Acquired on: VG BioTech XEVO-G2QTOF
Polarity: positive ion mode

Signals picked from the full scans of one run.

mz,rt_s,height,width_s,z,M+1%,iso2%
463.195,314,1.2e2,8,-,-,-
449.115,314,1.2e2,4,-,-,-
612.192,315,2.1e2,7,-,-,-
171.996,315,2.1e2,5,-,-,-
155.106,315,1.7e2,10,-,-,-
528.191,315,1.2e2,5,-,-,-
590.275,315,1.4e2,8,-,-,-
818.262,316,3.0e2,8,-,-,-
110.020,316,2.7e2,15,-,-,-
495.205,316,1.9e2,5,-,-,-
608.292,316,1.9e2,8,-,-,-
225.152,316,1.2e2,6,-,-,-
153.127,317,1.4e2,14,-,-,-
529.195,319,2.7e2,5,-,-,-
1119.350,319,2.6e2,6,-,-,-
793.109,320,2.1e2,7,-,-,-
748.143,320,2.0e2,5,-,-,-
467.176,320,1.5e2,4,-,-,-
630.270,321,4.1e2,7,1,32,-
737.338,321,3.5e2,3,-,-,-
626.188,321,2.0e2,6,1,46,-
527.183,321,1.7e2,8,-,-,-
747.123,322,2.2e2,7,-,-,-
749.129,322,2.0e2,4,-,-,-
554.239,323,2.2e2,4,-,-,-
655.194,323,1.2e2,4,-,-,-
167.141,324,3.8e2,4,-,-,-
130.966,324,2.5e2,7,-,-,-
613.196,324,4.1e2,4,1,25,-
583.229,324,4.0e2,11,-,-,-
595.185,324,3.2e2,4,-,-,-
125.095,324,2.8e2,8,-,-,-
149.131,324,2.5e2,4,-,-,-
130.011,324,1.8e2,6,-,-,-
153.131,324,1.5e2,12,-,-,-
167.146,325,1.8e2,3,-,-,-
169.978,326,3.3e2,11,-,-,-
110.020,326,2.8e2,13,-,-,-
619.279,326,2.4e2,3,-,-,-
158.007,326,1.9e2,6,-,-,-
155.108,326,1.9e2,4,-,-,-
613.177,326,1.6e2,5,-,-,-
188.956,326,1.5e2,17,-,-,-
139.111,326,1.3e2,5,-,-,-
621.182,326,1.3e2,8,-,-,-
549.219,326,1.3e2,4,-,-,-
112.018,327,4.2e2,6,-,-,-
128.950,327,3.0e2,7,-,-,-
481.222,327,3.0e2,4,-,-,-
130.007,327,3.5e2,6,-,-,-
487.193,327,2.3e2,5,-,-,-
90.506,327,1.5e2,4,-,-,-
143.040,328,2.0e2,4,-,-,-
638.179,328,1.9e2,3,-,-,-
155.102,328,1.6e2,16,-,-,-
186.956,328,2.2e2,7,-,-,-
541.225,328,1.9e2,6,-,-,-
449.104,329,1.7e2,6,-,-,-
169.974,329,2.4e2,9,-,-,-
188.960,330,2.1e2,8,-,-,-
190.956,330,1.8e2,3,-,-,-
594.179,330,1.5e2,3,-,-,-
111.519,331,1.6e2,9,-,-,-
211.170,331,1.6e2,7,-,-,-
514.221,331,1.4e2,3,-,-,-
281.175,331,1.2e2,7,-,-,-
765.120,331,3.4e2,7,-,-,-
500.190,331,1.4e2,6,-,-,-
499.199,332,3.8e2,8,-,-,-
586.228,332,2.2e2,7,-,-,-
133.100,332,2.0e2,8,-,-,-
1169.347,335,4.0e2,6,-,-,-
569.214,335,2.4e2,7,-,-,-
503.200,335,1.2e2,8,-,-,-
191.143,335,1.2e2,8,-,-,-
149.930,335,2.0e2,5,-,-,-
530.217,335,1.5e2,8,-,-,-
581.210,335,1.4e2,6,-,-,-
183.139,336,1.8e2,8,-,-,-
125.095,336,1.8e2,6,-,-,-
186.957,337,2.6e2,3,-,-,-
763.149,337,2.1e2,9,-,-,-
485.261,337,1.5e2,3,-,-,-
227.166,337,1.2e2,5,-,-,-
465.197,337,1.8e2,4,-,-,-
123.078,337,1.6e2,3,-,-,-
199.987,337,1.3e2,4,-,-,-
139.110,338,2.2e2,8,-,-,-
449.106,338,1.9e2,5,-,-,-
171.148,338,1.5e2,4,-,-,-
225.152,338,1.5e2,4,-,-,-
566.203,338,1.2e2,3,-,-,-
130.965,339,2.2e2,8,-,-,-
675.252,339,1.8e2,3,-,-,-
188.956,339,1.7e2,2,-,-,-
195.989,339,1.2e2,2,-,-,-
591.158,339,1.2e2,4,-,-,-
674.223,339,3.3e2,4,-,-,-
580.185,339,2.0e2,2,1,54,-
171.991,339,1.4e2,4,-,-,-
169.088,339,3.1e2,1,-,-,-
579.180,339,3.0e2,9,-,-,-
763.132,339,2.9e2,2,-,-,-
143.040,339,1.5e2,3,-,-,-
1289.829,340,2.0e2,5,-,-,-
1290.499,340,1.5e2,2,-,-,-
774.326,340,1.6e2,1,-,-,-
513.209,340,1.4e2,4,-,-,-
545.195,340,1.4e2,5,-,-,-
159.963,340,1.3e2,3,-,-,-
109.101,340,1.2e2,2,-,-,-
184.985,340,2.1e2,8,-,-,-
130.053,340,1.4e2,2,-,-,-
90.506,341,2.0e2,4,-,-,-
147.933,341,2.0e2,6,-,-,-
625.256,341,1.7e2,1,-,-,-
171.138,341,1.6e2,8,-,-,-
492.170,341,2.3e2,4,-,-,-
643.246,341,1.8e2,5,-,-,-
549.149,341,1.6e2,4,-,-,-
544.220,341,3.4e2,5,-,-,-
528.181,341,2.3e2,5,-,-,-
481.186,341,2.2e2,5,-,-,-
139.112,341,2.0e2,4,-,-,-
139.987,341,1.4e2,6,-,-,-
626.172,342,1.6e2,3,-,-,-
130.045,342,1.3e2,3,-,-,-
557.204,343,2.9e2,3,-,-,-
130.009,343,2.2e2,4,-,-,-
637.335,343,2.1e2,3,-,-,-
463.175,343,1.3e2,3,-,-,-
128.950,344,2.9e2,6,-,-,-
493.194,344,2.7e2,2,-,-,-
567.240,344,2.4e2,5,-,-,-
636.337,344,2.3e2,4,-,-,-
567.160,344,2.1e2,4,-,-,-
130.007,344,2.1e2,9,-,-,-
595.208,344,1.6e2,4,-,-,-
607.158,344,1.6e2,3,-,-,-
157.124,344,1.3e2,5,-,-,-
565.144,344,4.0e2,4,-,-,-
130.052,344,1.4e2,2,-,-,-
548.205,345,2.5e2,3,-,-,-
621.171,345,2.0e2,4,-,-,-
567.175,345,1.8e2,2,-,-,-
225.149,345,1.4e2,2,-,-,-
485.200,345,1.4e2,2,-,-,-
223.990,345,1.2e2,5,-,-,-
623.245,346,1.7e2,2,-,-,-
690.223,346,2.2e2,3,-,-,-
169.978,346,1.8e2,12,-,-,-
513.223,346,1.2e2,2,-,-,-
606.244,346,3.4e2,4,-,-,-
110.020,346,2.8e2,12,-,-,-
691.225,346,2.1e2,3,-,-,-
717.302,346,1.8e2,4,-,-,-
139.109,346,1.7e2,3,-,-,-
565.219,346,1.5e2,3,-,-,-
614.225,347,2.0e2,4,-,-,-
130.005,347,1.6e2,1,-,-,-
111.521,347,2.2e2,4,-,-,-
635.153,347,2.0e2,3,-,-,-
184.982,347,1.8e2,9,-,-,-
431.225,348,2.2e2,2,-,-,-
690.237,348,2.0e2,3,-,-,-
505.210,348,1.3e2,5,-,-,-
579.191,348,3.3e2,2,-,-,-
499.238,348,2.0e2,2,-,-,-
183.139,348,1.3e2,3,-,-,-
481.221,348,1.3e2,4,-,-,-
690.213,348,2.6e2,3,-,-,-
149.930,348,1.5e2,2,-,-,-
639.178,348,1.5e2,2,-,-,-
128.951,349,2.1e2,10,-,-,-
163.037,349,1.6e2,5,-,-,-
130.967,349,2.0e2,5,-,-,-
694.140,349,1.6e2,2,-,-,-
171.993,349,1.5e2,7,-,-,-
169.972,350,1.8e2,5,-,-,-
112.016,350,4.2e2,6,-,-,-
720.148,351,1.7e2,8,-,-,-
532.201,351,1.7e2,6,-,-,-
295.225,353,1.6e2,4,-,-,-
1041.401,353,1.5e2,6,-,-,-
459.164,354,4.2e2,7,-,-,-
591.153,354,1.8e2,7,-,-,-
651.173,354,1.8e2,8,-,-,-
239.164,354,1.6e2,11,-,-,-
721.158,354,1.4e2,7,-,-,-
1040.373,354,1.3e2,5,-,-,-
713.178,354,1.3e2,7,-,-,-
749.127,355,4.3e2,10,-,-,-
493.189,355,2.4e2,7,-,-,-
793.095,355,1.9e2,8,-,-,-
501.213,355,1.7e2,8,-,-,-
209.155,355,1.7e2,8,-,-,-
568.227,355,1.5e2,5,-,-,-
149.932,355,1.4e2,7,-,-,-
632.290,355,1.2e2,9,-,-,-
750.142,356,1.7e2,8,-,-,-
909.458,356,1.6e2,8,-,-,-
713.192,356,1.5e2,6,-,-,-
1234.332,356,1.4e2,8,-,-,-
609.085,356,1.2e2,3,-,-,-
169.086,357,3.7e2,6,-,-,-
745.131,357,2.6e2,4,1,26,-
651.205,357,2.2e2,4,-,-,-
153.127,357,1.8e2,8,-,-,-
301.214,357,1.7e2,4,-,-,-
149.929,357,1.6e2,7,-,-,-
485.201,358,1.9e2,4,-,-,-
493.195,358,1.4e2,7,-,-,-
155.107,358,1.3e2,5,-,-,-
449.108,358,1.3e2,6,-,-,-
163.040,359,3.4e2,6,-,-,-
662.252,359,2.1e2,3,-,-,-
139.110,359,1.8e2,4,-,-,-
143.042,359,1.3e2,4,-,-,-
90.508,361,2.0e2,11,-,-,-
188.957,361,1.6e2,14,-,-,-
565.203,361,2.8e2,4,-,-,-
570.238,362,1.6e2,2,-,-,-
611.145,362,1.3e2,3,-,-,-
130.009,362,3.1e2,1,-,-,-
398.342,362,1.2e2,2,-,-,-
545.214,362,3.0e2,3,-,-,-
566.158,362,2.3e2,1,-,-,-
121.101,362,1.3e2,2,-,-,-
567.144,362,1.2e2,2,-,-,-
491.177,363,4.0e2,4,-,-,-
149.932,363,1.3e2,2,-,-,-
492.173,363,2.6e2,3,-,-,-
491.155,363,2.2e2,4,1,31,-
526.210,363,1.3e2,3,-,-,-
511.191,363,3.1e2,2,-,-,-
565.213,364,1.7e2,2,-,-,-
153.126,364,1.6e2,4,-,-,-
156.991,364,1.6e2,2,-,-,-
239.164,364,1.5e2,2,-,-,-
133.102,364,2.8e2,1,-,-,-
130.965,364,2.8e2,3,-,-,-
564.191,365,2.3e2,2,-,-,-
130.048,365,1.5e2,2,-,-,-
389.182,365,1.2e2,2,-,-,-
211.134,365,3.8e2,3,-,-,-
193.122,365,2.5e2,3,-,-,-
169.981,365,1.3e2,2,-,-,-
477.206,365,2.0e2,2,-,-,-
190.958,365,1.4e2,6,-,-,-
90.505,365,2.3e2,3,-,-,-
511.174,365,1.9e2,1,-,-,-
239.167,365,1.6e2,3,-,-,-
113.016,365,1.2e2,3,-,-,-
182.984,366,1.4e2,3,-,-,-
622.200,366,2.9e2,2,-,-,-
143.038,366,1.7e2,3,-,-,-
169.977,366,3.8e2,2,-,-,-
163.039,366,2.8e2,5,-,-,-
565.192,366,1.6e2,3,-,-,-
295.222,366,1.5e2,1,-,-,-
156.964,366,1.3e2,2,-,-,-
563.197,366,3.8e2,2,-,-,-
148.059,366,1.2e2,8,-,-,-
609.153,367,3.7e2,2,-,-,-
110.019,367,3.6e2,2,-,-,-
94.046,367,2.2e2,1,-,-,-
147.930,367,1.9e2,3,-,-,-
547.203,367,1.3e2,2,-,-,-
303.189,367,1.2e2,2,-,-,-
154.990,367,1.7e2,5,-,-,-
355.103,367,1.2e2,2,-,-,-
128.950,367,2.4e2,8,-,-,-
113.017,367,2.0e2,2,-,-,-
153.123,367,2.0e2,4,-,-,-
171.150,367,1.7e2,2,-,-,-
111.522,367,1.7e2,7,-,-,-
186.977,367,1.2e2,1,-,-,-
199.987,368,1.3e2,6,-,-,-
539.216,368,1.2e2,2,-,-,-
112.518,368,1.5e2,4,-,-,-
130.008,368,3.7e2,5,-,-,-
102.012,368,2.6e2,4,-,-,-
624.191,368,2.3e2,2,-,-,-
213.149,368,1.8e2,3,-,-,-
622.192,369,1.9e2,7,-,-,-
186.959,369,1.8e2,5,-,-,-
113.093,369,1.2e2,3,-,-,-
623.217,369,3.2e2,3,-,-,-
295.228,369,2.2e2,2,-,-,-
497.219,370,3.6e2,4,-,-,-
130.049,370,2.2e2,6,-,-,-
593.214,370,1.4e2,3,-,-,-
560.282,371,3.3e2,3,-,-,-
515.225,371,1.4e2,3,-,-,-
223.989,371,1.2e2,3,-,-,-
401.359,371,2.8e2,1,-,-,-
186.955,371,2.7e2,10,-,-,-
171.993,371,2.1e2,6,-,-,-
171.148,371,1.8e2,1,-,-,-
184.982,371,2.3e2,5,-,-,-
497.210,371,2.2e2,4,-,-,-
190.955,371,1.3e2,5,-,-,-
498.221,371,1.3e2,4,-,-,-
143.039,371,1.7e2,5,-,-,-
561.287,371,1.5e2,3,-,-,-
400.368,372,4.2e2,2,-,-,-
532.252,372,3.3e2,3,-,-,-
153.128,372,2.8e2,4,-,-,-
169.121,372,2.3e2,7,-,-,-
560.295,372,1.7e2,1,-,-,-
295.225,372,1.7e2,1,-,-,-
226.179,372,4.1e2,2,-,-,-
188.957,372,1.6e2,5,-,-,-
90.506,372,2.8e2,1,-,-,-
171.137,372,2.0e2,2,-,-,-
511.207,373,4.4e2,1,-,-,-
130.009,373,3.1e2,4,-,-,-
171.145,373,1.9e2,2,-,-,-
182.986,373,1.7e2,3,-,-,-
102.035,373,1.2e2,3,-,-,-
295.228,373,2.4e2,3,-,-,-
130.004,373,2.3e2,4,-,-,-
515.221,373,1.4e2,2,-,-,-
441.296,373,1.5e2,3,-,-,-
355.102,373,1.5e2,3,-,-,-
671.338,373,1.6e2,2,-,-,-
223.986,373,1.6e2,1,-,-,-
147.929,373,1.5e2,3,-,-,-
511.194,374,2.5e2,3,-,-,-
130.051,374,1.8e2,2,-,-,-
639.184,374,1.7e2,4,-,-,-
184.986,374,2.7e2,4,-,-,-
163.041,374,2.5e2,3,-,-,-
171.990,374,1.6e2,1,-,-,-
91.505,374,1.6e2,2,-,-,-
139.989,374,2.0e2,6,-,-,-
623.196,374,1.9e2,1,-,-,-
156.991,374,1.4e2,3,-,-,-
190.960,374,1.4e2,4,-,-,-
541.208,375,2.3e2,3,-,-,-
149.930,375,1.7e2,4,-,-,-
195.993,375,1.4e2,4,-,-,-
609.161,375,2.1e2,4,-,-,-
675.248,375,2.9e2,2,-,-,-
135.118,375,1.4e2,2,-,-,-
90.506,376,2.7e2,2,-,-,-
153.126,376,2.4e2,7,-,-,-
143.040,376,2.0e2,5,-,-,-
154.991,376,1.7e2,2,-,-,-
148.060,376,1.3e2,2,-,-,-
163.038,376,3.6e2,4,-,-,-
102.013,376,2.4e2,1,-,-,-
102.032,376,1.6e2,2,-,-,-
130.047,376,2.4e2,1,-,-,-
712.183,376,1.5e2,2,-,-,-
133.102,376,1.5e2,4,-,-,-
110.020,377,3.6e2,8,-,-,-
130.964,377,2.0e2,2,-,-,-
169.124,377,2.0e2,4,-,-,-
128.952,377,1.5e2,5,-,-,-
623.202,377,1.4e2,2,-,-,-
186.979,377,1.3e2,3,-,-,-
130.051,377,2.2e2,1,-,-,-
197.150,378,1.5e2,4,-,-,-
139.986,378,2.4e2,5,-,-,-
111.521,379,2.4e2,8,-,-,-
424.296,379,1.7e2,4,-,-,-
141.987,379,1.6e2,2,-,-,-
441.293,379,1.2e2,3,-,-,-
423.291,379,2.9e2,4,-,-,-
130.004,379,1.9e2,4,-,-,-
745.315,379,1.8e2,3,-,-,-
182.986,379,1.3e2,3,-,-,-
355.104,379,1.2e2,4,-,-,-
565.207,379,1.4e2,2,-,-,-
523.206,381,2.4e2,3,-,-,-
295.231,381,2.3e2,3,-,-,-
130.049,381,2.2e2,5,-,-,-
121.100,381,2.0e2,2,-,-,-
149.929,381,1.6e2,5,-,-,-
156.992,381,1.3e2,4,-,-,-
130.009,381,3.5e2,3,-,-,-
565.149,382,4.2e2,4,1,37,-
509.199,382,3.7e2,2,-,-,-
523.194,382,2.5e2,4,-,-,-
186.958,382,2.5e2,2,-,-,-
572.246,382,1.8e2,4,-,-,-
199.991,382,1.2e2,5,-,-,-
147.932,382,1.8e2,4,-,-,-
205.141,382,1.4e2,2,-,-,-
155.105,382,2.4e2,1,-,-,-
400.348,382,1.3e2,4,-,-,-
113.016,382,1.4e2,6,-,-,-
156.989,383,2.1e2,2,-,-,-
593.204,383,1.9e2,2,-,-,-
163.041,383,1.6e2,2,-,-,-
190.956,383,1.5e2,2,-,-,-
523.203,383,1.4e2,1,-,-,-
171.993,383,2.2e2,5,-,-,-
154.994,383,1.2e2,3,-,-,-
